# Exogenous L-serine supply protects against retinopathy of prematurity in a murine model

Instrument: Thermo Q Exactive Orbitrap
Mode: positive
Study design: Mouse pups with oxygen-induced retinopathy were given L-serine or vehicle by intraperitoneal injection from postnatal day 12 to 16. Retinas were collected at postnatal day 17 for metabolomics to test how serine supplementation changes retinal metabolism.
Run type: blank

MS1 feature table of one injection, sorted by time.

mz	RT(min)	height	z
138.0911	27.23	6.9e3	-
225.1954	27.30	6.7e3	-
280.8985	27.30	6.2e3	-
194.1534	27.32	6.3e3	-
74.0857	27.37	1.3e4	-
154.1334	27.37	6.1e3	-
131.1177	27.39	6.9e3	-
121.0471	27.41	6.4e3	-
353.9352	27.41	6.4e3	-
172.0420	27.44	7.1e3	-
157.1695	27.44	6.6e3	-
174.1596	27.44	6.3e3	-
145.0138	27.53	1.6e4	-
377.9404	27.53	7.2e3	-
144.1380	27.53	6.5e3	-
103.9554	27.55	5.2e4	-
101.9845	27.57	6.1e3	-
78.3681	27.60	6.5e3	-
83.0860	27.60	6.1e3	-
100.0396	27.60	6.0e3	-
246.9370	27.62	6.9e3	-
238.9627	27.64	6.2e3	-
78.3670	27.66	6.6e3	-
175.0572	27.69	7.5e3	-
299.0190	27.71	7.9e3	-
247.0213	27.71	7.5e3	-
213.1262	27.73	6.4e3	-
265.0338	27.76	6.8e3	-
84.7601	27.78	7.1e3	-
138.0547	27.78	6.8e3	-
120.0889	27.78	6.1e3	-
176.9688	27.80	6.8e3	-
286.0409	27.80	6.5e3	-
122.0076	27.82	7.2e3	-
200.1275	27.82	6.7e3	-
207.1585	27.82	6.0e3	-
244.1900	27.87	7.1e3	-
78.9847	27.87	6.4e3	-
140.1067	27.87	6.0e3	-
100.0396	27.89	6.2e3	-
